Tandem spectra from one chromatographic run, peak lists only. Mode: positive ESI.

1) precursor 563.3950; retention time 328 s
peak_mz:
101.054 124.045 149.093 165.087 180.070 185.119 185.146 207.102 207.134 208.138 235.124 245.138 249.144 249.183 250.148 251.126 266.150 267.156 281.137 283.150 298.141 299.144 337.235 395.240 409.250 483.356 506.283 545.392 560.295 560.353 560.421 561.300 561.334 561.402 561.890 563.393
Relative:
0.041 0.158 0.031 0.123 0.031 0.036 0.031 0.184 1.000 0.113 0.046 0.046 0.238 0.031 0.048 0.292 0.155 0.235 0.037 0.035 0.415 0.034 0.038 0.043 0.088 0.034 0.037 0.034 0.049 0.088 0.688 0.037 0.049 0.320 0.038 0.810

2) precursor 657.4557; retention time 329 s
peak_mz:
115.066 161.126 310.278 311.287 575.892 653.737 654.413 654.464 655.426 655.466 655.904 657.455
Relative:
0.005 0.005 0.012 0.007 0.005 0.005 0.010 0.018 0.030 0.029 0.008 1.000

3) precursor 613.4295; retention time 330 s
peak_mz:
117.087 133.085 169.119 169.182 191.179 273.149 277.178 283.267 295.052 299.257 303.011 309.168 309.283 313.281 317.179 327.237 329.310 355.070 359.143 360.316 421.347 492.418 521.375 537.302 543.636 575.528 589.311 591.373 597.454 609.863 609.916 610.317 610.416 611.416 611.894 613.428
Relative:
0.005 0.005 0.008 0.007 0.005 0.006 0.008 0.006 0.005 0.006 0.006 0.006 0.008 0.007 0.012 0.006 0.005 0.008 0.007 0.005 0.007 0.007 0.006 0.005 0.006 0.007 0.005 0.006 0.006 0.007 0.009 0.013 0.006 0.045 0.010 1.000

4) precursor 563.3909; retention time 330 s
peak_mz:
89.054 124.044 165.085 181.154 207.097 207.133 208.138 227.126 235.127 245.137 247.243 249.145 250.149 251.126 265.252 266.146 266.258 267.157 283.263 298.140 309.281 310.281 313.274 379.285 409.249 410.267 483.370 484.371 529.495 547.507 560.293 560.361 560.423 561.317 561.408 563.390
Relative:
0.049 0.059 0.086 0.041 0.156 1.000 0.134 0.129 0.045 0.123 0.106 0.166 0.038 0.131 0.438 0.161 0.042 0.458 0.278 0.305 0.208 0.046 0.047 0.068 0.044 0.040 0.126 0.077 0.038 0.068 0.080 0.069 0.208 0.036 0.203 0.689

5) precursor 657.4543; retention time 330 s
peak_mz:
115.071 117.034 127.072 133.085 149.054 151.099 153.085 209.120 211.166 225.155 244.157 252.128 271.265 310.281 321.061 333.306 359.188 431.293 435.320 439.225 459.283 465.349 469.335 530.323 611.488 637.938 651.385 653.496 654.398 654.441 654.581 655.421 655.464 655.518 655.915 657.453
Relative:
0.018 0.014 0.013 0.014 0.014 0.020 0.014 0.016 0.015 0.018 0.021 0.015 0.017 0.021 0.013 0.021 0.015 0.014 0.015 0.013 0.015 0.021 0.022 0.013 0.016 0.018 0.014 0.015 0.024 0.024 0.018 0.065 0.070 0.018 0.025 1.000

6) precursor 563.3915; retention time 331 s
peak_mz:
85.097 124.044 165.087 181.077 207.098 207.134 208.105 208.143 227.127 235.134 238.119 245.137 249.147 251.126 265.139 265.253 266.148 267.156 281.133 282.279 283.263 298.137 299.140 309.279 310.282 310.311 337.232 379.278 395.238 483.371 529.498 547.420 560.418 561.290 561.398 563.393
Relative:
0.045 0.063 0.115 0.043 0.194 1.000 0.083 0.181 0.121 0.043 0.052 0.126 0.140 0.236 0.063 0.198 0.162 0.360 0.052 0.057 0.060 0.279 0.042 0.383 0.180 0.051 0.048 0.100 0.104 0.256 0.067 0.080 0.088 0.055 0.348 0.654

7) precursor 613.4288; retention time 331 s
peak_mz:
89.052 114.065 137.093 165.086 177.112 185.132 187.146 187.180 227.128 249.233 295.152 298.675 299.149 317.163 331.250 388.081 427.345 445.257 457.336 485.181 517.313 535.290 541.345 593.450 594.515 595.430 597.440 609.904 609.964 610.325 610.409 610.475 610.910 611.414 611.892 613.427
Relative:
0.017 0.014 0.021 0.015 0.017 0.014 0.016 0.015 0.021 0.014 0.015 0.017 0.021 0.016 0.016 0.015 0.029 0.017 0.017 0.015 0.014 0.016 0.016 0.018 0.019 0.018 0.023 0.023 0.016 0.039 0.038 0.022 0.014 0.099 0.052 1.000

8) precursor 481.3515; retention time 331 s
peak_mz:
83.078 85.057 97.058 98.062 109.098 123.100 125.093 167.105 171.097 189.111 217.104 232.084 239.239 249.110 283.129 283.178 303.086 382.101 409.338 445.395 453.134 461.333 465.379 478.345 479.329 479.369 481.350
Relative:
0.009 0.006 0.006 0.005 0.007 0.006 0.015 0.006 0.013 0.018 0.006 0.006 0.007 0.007 0.005 0.012 0.006 0.005 0.005 0.005 0.006 0.006 0.017 0.016 0.027 0.020 1.000

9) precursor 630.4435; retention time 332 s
peak_mz:
81.026 101.092 108.080 117.086 133.078 145.101 157.101 175.131 186.122 195.098 215.144 233.171 234.173 244.165 264.178 273.184 274.182 291.218 313.203 331.219 331.728 335.230 389.245 425.379 447.300 455.375 505.339 621.413 622.424 627.438 627.929 628.395 628.444 630.436
Relative:
0.102 0.097 0.141 0.602 0.099 0.086 0.353 0.414 1.000 0.088 0.615 0.267 0.191 0.400 0.103 0.448 0.103 0.186 0.102 0.129 0.094 0.088 0.165 0.192 0.195 0.094 0.091 0.211 0.108 0.436 0.164 0.103 0.120 0.198

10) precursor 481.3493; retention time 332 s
peak_mz:
87.034 97.022 99.081 107.084 133.085 137.129 139.103 163.144 187.150 189.106 195.061 195.098 222.146 259.161 264.267 281.248 283.794 339.282 353.267 355.290 368.673 376.182 400.344 419.361 422.259 427.281 436.370 439.323 443.357 445.223 461.378 464.364 465.380 478.370 479.337 481.350
Relative:
0.008 0.011 0.011 0.010 0.010 0.010 0.010 0.010 0.009 0.010 0.011 0.012 0.010 0.014 0.014 0.013 0.012 0.011 0.011 0.009 0.011 0.009 0.010 0.010 0.010 0.010 0.009 0.012 0.010 0.009 0.016 0.013 0.012 0.021 0.042 1.000

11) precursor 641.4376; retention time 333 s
peak_mz:
99.074 99.110 133.084 157.100 160.113 175.129 183.138 186.121 194.111 217.197 221.135 233.172 244.170 266.134 294.216 297.239 305.153 337.101 389.248 435.336 451.346 453.316 455.271 459.271 467.381 517.262 541.393 589.281 615.327 638.403 638.467 639.436 639.461 639.525 639.889 641.439
Relative:
0.016 0.015 0.016 0.017 0.014 0.015 0.015 0.032 0.013 0.011 0.011 0.014 0.016 0.011 0.013 0.025 0.012 0.019 0.013 0.018 0.014 0.012 0.012 0.013 0.013 0.011 0.012 0.011 0.013 0.014 0.019 0.052 0.071 0.013 0.017 1.000

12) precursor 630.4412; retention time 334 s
peak_mz:
81.024 99.075 101.092 115.073 117.086 157.095 173.116 175.128 185.112 186.122 214.136 215.144 233.175 243.158 244.164 273.186 273.708 289.203 387.236 389.254 397.346 425.340 425.375 443.386 447.296 505.334 563.382 591.437 603.406 627.426 627.470 628.402 628.442 628.514
Relative:
0.316 0.454 0.171 0.519 0.915 0.186 0.145 0.431 0.195 1.000 0.295 0.525 0.186 0.153 0.345 0.271 0.145 0.254 0.239 0.215 0.147 0.165 0.183 0.136 0.242 0.165 0.165 0.153 0.133 0.466 0.369 0.257 0.322 0.180

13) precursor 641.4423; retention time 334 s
peak_mz:
133.082 158.122 186.122 187.085 193.119 199.130 207.142 213.107 223.128 282.174 312.188 317.254 325.197 359.736 375.270 387.221 389.227 391.309 397.214 456.348 461.222 468.378 499.298 521.374 575.318 579.271 605.869 621.475 622.486 623.437 638.429 638.503 639.417 639.467 641.442
Relative:
0.021 0.016 0.027 0.020 0.016 0.016 0.017 0.016 0.017 0.019 0.016 0.018 0.033 0.020 0.016 0.019 0.021 0.019 0.016 0.019 0.016 0.024 0.017 0.017 0.016 0.017 0.016 0.017 0.022 0.019 0.059 0.019 0.043 0.072 1.000

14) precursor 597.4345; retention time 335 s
peak_mz:
85.101 121.098 163.069 180.063 221.158 245.229 259.117 261.142 267.221 271.198 273.208 275.172 321.207 323.216 365.333 367.204 402.210 408.340 421.396 423.377 423.411 438.926 441.342 489.329 525.422 540.281 577.482 579.180 594.390 594.452 594.874 595.348 595.416 595.486 595.895 597.431
Relative:
0.024 0.028 0.023 0.024 0.025 0.038 0.025 0.043 0.026 0.022 0.022 0.022 0.034 0.049 0.026 0.028 0.022 0.027 0.029 0.023 0.026 0.022 0.024 0.029 0.025 0.024 0.025 0.024 0.069 0.028 0.031 0.449 0.100 0.036 0.049 1.000

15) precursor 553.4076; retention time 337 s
peak_mz:
111.054 133.085 149.093 151.138 165.102 179.114 181.125 183.137 191.175 207.136 279.188 290.225 348.253 367.342 371.234 397.297 409.267 465.277 475.404 477.238 501.352 506.322 507.249 515.376 517.403 517.425 537.359 549.774 550.369 550.630 551.311 551.352 551.393 551.473 551.630 553.409
Relative:
0.019 0.030 0.017 0.017 0.021 0.025 0.019 0.019 0.032 0.031 0.017 0.023 0.017 0.018 0.041 0.018 0.041 0.022 0.024 0.028 0.020 0.017 0.019 0.026 0.019 0.021 0.017 0.020 0.025 0.708 0.024 0.057 0.086 0.019 0.364 1.000

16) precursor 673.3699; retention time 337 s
peak_mz:
119.082 136.044 230.992 259.144 275.207 289.197 301.299 338.200 349.264 353.208 353.274 407.206 447.216 463.271 481.378 487.160 531.389 538.374 589.422 590.416 599.288 617.317 626.925 636.167 637.349 637.915 665.476 670.453 670.573 670.964 671.344 671.463 673.369
Relative:
0.042 0.039 0.048 0.082 0.054 0.054 0.038 0.044 0.051 0.044 0.039 0.148 0.048 0.042 0.039 0.058 0.057 0.039 0.041 0.060 0.044 0.056 0.051 0.038 0.041 0.038 0.047 0.672 0.047 0.572 0.039 0.683 1.000

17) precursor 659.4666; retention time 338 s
peak_mz:
81.024 99.074 117.086 118.089 133.082 137.128 175.129 186.121 187.129 215.099 215.140 233.174 244.161 302.195 329.253 331.226 349.261 379.145 384.205 389.247 411.340 446.259 447.295 451.249 505.331 615.323 619.431 656.409 656.485 656.544 656.943 657.488
Relative:
0.321 0.156 0.420 0.128 0.214 0.185 0.436 0.280 0.140 0.148 0.128 0.185 0.193 0.317 0.181 0.165 0.152 0.161 0.132 0.140 0.165 0.144 0.354 0.161 0.222 0.128 0.189 0.370 0.572 0.136 0.210 1.000

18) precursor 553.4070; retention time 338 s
peak_mz:
85.092 117.091 157.120 189.089 197.182 212.034 217.103 217.152 232.126 239.095 257.243 265.250 267.124 276.195 345.195 385.260 405.243 406.263 419.260 425.352 437.333 470.296 477.244 492.160 515.367 535.359 537.388 550.031 550.380 550.628 551.327 551.397 551.483 551.541 551.635 553.407
Relative:
0.029 0.026 0.028 0.027 0.026 0.024 0.036 0.023 0.029 0.034 0.028 0.024 0.028 0.030 0.028 0.023 0.034 0.030 0.026 0.031 0.030 0.032 0.047 0.024 0.030 0.031 0.037 0.030 0.072 0.912 0.082 0.101 0.053 0.026 0.570 1.000

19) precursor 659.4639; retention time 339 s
peak_mz:
81.024 115.068 117.086 157.106 175.131 176.132 186.121 215.143 233.175 244.171 255.156 273.186 302.208 302.718 313.196 331.236 349.245 383.215 387.270 389.251 447.294 505.331 506.333 545.339 561.356 562.357 563.371 564.372 622.415 655.450 655.940 656.486 656.563 657.488 657.930 659.466
Relative:
0.129 0.088 0.961 0.150 0.358 0.156 0.370 0.345 0.259 0.224 0.175 0.211 0.125 0.215 0.088 0.197 0.113 0.093 0.093 0.243 0.111 0.200 0.113 0.104 0.129 0.134 0.113 0.100 0.134 0.120 0.100 0.211 0.122 1.000 0.122 0.261

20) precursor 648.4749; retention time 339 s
peak_mz:
87.038 99.071 108.080 115.072 117.086 137.105 143.101 166.122 175.131 186.074 204.153 224.096 233.175 234.178 251.185 262.193 273.131 278.989 291.216 302.204 336.193 337.103 407.295 409.131 443.292 465.190 478.349 483.347 500.771 527.270 546.291 617.494 645.447 645.477 645.582 646.444
Relative:
0.400 0.138 0.666 0.282 0.921 0.390 0.167 0.200 1.000 0.121 0.341 0.144 0.721 0.256 0.118 0.229 0.125 0.236 0.633 0.134 0.125 0.685 0.177 0.239 0.128 0.128 0.279 0.259 0.125 0.134 0.131 0.171 0.531 0.429 0.144 0.318

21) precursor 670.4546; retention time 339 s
peak_mz:
117.086 131.075 174.095 175.130 186.134 207.097 227.105 229.132 233.083 233.180 273.204 291.080 295.234 321.256 321.284 340.087 355.058 369.259 377.166 377.233 393.194 423.365 449.157 505.351 543.293 621.406 637.405 652.187 667.380 667.444 667.506 667.875 668.391 668.479 668.922 670.455
Relative:
0.013 0.013 0.017 0.012 0.015 0.015 0.014 0.015 0.014 0.017 0.015 0.013 0.014 0.022 0.015 0.017 0.013 0.012 0.014 0.012 0.016 0.015 0.012 0.016 0.016 0.014 0.013 0.017 0.029 0.041 0.083 0.013 0.019 0.066 0.016 1.000

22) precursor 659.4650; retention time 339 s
peak_mz:
81.025 99.078 101.089 115.071 117.086 157.100 157.117 175.132 186.122 206.139 215.143 216.143 227.129 233.173 244.166 273.188 291.218 302.205 331.225 383.207 389.253 401.230 429.284 447.292 469.354 487.325 505.335 506.329 563.381 621.415 639.445 640.438 656.477 656.536 656.975 657.492
Relative:
0.167 0.192 0.205 0.114 0.790 0.281 0.173 0.596 1.000 0.107 0.819 0.101 0.107 0.332 0.731 0.546 0.351 0.226 0.213 0.210 0.120 0.207 0.125 0.361 0.176 0.147 0.143 0.119 0.173 0.133 0.183 0.131 0.119 0.130 0.114 0.772

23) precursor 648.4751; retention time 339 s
peak_mz:
83.081 99.081 101.090 108.080 115.068 117.086 137.104 157.122 159.134 166.127 173.116 175.130 176.136 177.097 191.175 195.147 204.154 233.173 234.171 251.184 255.016 262.194 291.192 291.220 292.222 307.211 320.243 337.105 338.106 351.211 427.213 483.335 645.482 645.945 646.359 646.439
Relative:
0.070 0.089 0.198 0.514 0.280 0.663 0.516 0.198 0.064 0.514 0.084 1.000 0.098 0.061 0.059 0.080 0.295 0.675 0.061 0.082 0.075 0.155 0.068 0.070 0.123 0.061 0.059 0.318 0.162 0.068 0.071 0.100 0.323 0.132 0.096 0.227

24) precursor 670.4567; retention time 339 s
peak_mz:
117.085 139.075 157.103 165.129 169.089 175.132 184.074 193.157 215.145 227.125 233.078 233.180 273.185 281.130 302.215 303.224 313.194 331.218 358.198 395.826 401.223 431.301 458.184 497.353 513.388 595.462 621.424 659.976 667.359 667.391 667.493 667.948 668.462 668.516 670.455
Relative:
0.022 0.014 0.016 0.013 0.011 0.024 0.012 0.011 0.034 0.011 0.014 0.011 0.023 0.011 0.017 0.011 0.021 0.021 0.012 0.018 0.018 0.012 0.012 0.012 0.011 0.012 0.014 0.014 0.021 0.019 0.060 0.020 0.033 0.033 1.000

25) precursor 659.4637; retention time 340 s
peak_mz:
81.025 81.064 99.074 115.069 117.087 157.099 175.131 186.121 206.138 213.112 215.144 216.147 227.133 233.174 235.157 244.164 273.187 273.694 274.187 291.215 302.207 302.706 331.208 360.248 383.201 389.252 401.216 447.301 503.324 505.339 563.376 621.415 639.450 656.470 657.494
Relative:
0.234 0.112 0.135 0.150 0.622 0.287 0.397 1.000 0.111 0.076 0.800 0.135 0.100 0.254 0.072 0.441 0.362 0.160 0.104 0.114 0.276 0.077 0.093 0.084 0.102 0.210 0.072 0.183 0.083 0.164 0.116 0.211 0.085 0.103 0.623

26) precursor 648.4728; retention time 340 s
peak_mz:
99.076 101.092 108.080 115.072 117.086 135.101 137.104 157.120 159.135 166.125 175.130 176.128 195.147 204.152 233.172 234.177 242.181 262.193 291.216 291.720 292.203 320.236 320.741 337.107 338.107 349.201 349.259 351.227 541.397 645.367 645.433 645.479 645.870 645.942 646.431 646.462
Relative:
0.258 0.181 0.939 0.427 0.990 0.150 0.649 0.173 0.205 0.376 1.000 0.126 0.248 0.592 0.738 0.104 0.207 0.319 0.244 0.134 0.110 0.106 0.152 0.382 0.091 0.085 0.132 0.091 0.108 0.134 0.234 0.209 0.089 0.159 0.122 0.140

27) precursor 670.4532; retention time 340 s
peak_mz:
115.072 161.134 169.010 175.129 197.007 215.176 217.155 222.099 273.191 283.279 289.093 302.202 302.715 305.210 447.290 505.322 514.311 526.396 531.298 610.815 643.263 659.422 659.470 659.978 666.942 667.352 667.456 667.507 667.976 668.461 668.537 670.454
Relative:
0.016 0.014 0.017 0.017 0.011 0.010 0.010 0.011 0.024 0.012 0.012 0.015 0.010 0.011 0.014 0.013 0.013 0.011 0.012 0.010 0.011 0.018 0.015 0.010 0.015 0.010 0.075 0.073 0.020 0.026 0.031 1.000

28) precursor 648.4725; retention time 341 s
peak_mz:
81.064 87.040 99.076 101.096 108.082 115.072 117.086 137.102 138.104 145.097 146.113 157.116 166.124 173.116 175.130 179.067 195.146 204.153 207.095 233.173 234.176 262.194 291.200 335.187 337.107 347.243 349.257 351.214 367.253 409.315 633.200 645.442 645.496 646.389 646.445 646.497
Relative:
0.095 0.080 0.146 0.077 0.276 0.120 0.611 0.679 0.102 0.069 0.060 0.151 0.327 0.089 1.000 0.097 0.234 0.509 0.068 0.502 0.080 0.157 0.328 0.077 0.493 0.080 0.119 0.077 0.126 0.099 0.082 0.197 0.254 0.064 0.097 0.175

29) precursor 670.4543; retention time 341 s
peak_mz:
117.085 175.141 177.115 186.118 188.109 244.165 269.195 273.183 287.153 302.207 315.097 323.183 325.204 331.212 345.160 388.281 395.171 447.297 505.328 508.368 526.311 659.448 659.959 660.460 666.724 667.071 667.407 667.460 667.509 667.981 668.377 668.427 668.467 668.508 668.765 670.453
Relative:
0.016 0.019 0.017 0.023 0.022 0.022 0.015 0.026 0.014 0.015 0.017 0.020 0.014 0.015 0.020 0.017 0.015 0.027 0.031 0.016 0.016 0.023 0.015 0.028 0.023 0.023 0.044 0.050 0.088 0.077 0.017 0.017 0.033 0.067 0.015 1.000

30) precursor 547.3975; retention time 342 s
peak_mz:
81.061 85.095 118.080 124.076 126.063 149.092 169.071 191.140 195.108 199.131 207.097 208.100 211.176 221.114 222.094 235.129 250.153 251.162 252.169 282.139 283.149 288.692 296.232 319.217 337.232 341.242 393.261 411.360 487.382 493.892 544.396 545.339 545.367 545.406 545.865 547.392
Relative:
0.064 0.071 0.076 0.078 0.097 0.093 0.086 0.221 0.116 0.245 1.000 0.126 0.076 0.271 0.067 0.176 0.192 0.083 0.076 0.399 0.097 0.067 0.074 0.266 0.161 0.069 0.116 0.119 0.086 0.078 0.078 0.176 0.173 0.333 0.093 0.572

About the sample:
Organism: Homo sapiens
Mass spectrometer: maXis
Material: skin
Clinical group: healthy
Dataset: DrugMetabolism
Tags: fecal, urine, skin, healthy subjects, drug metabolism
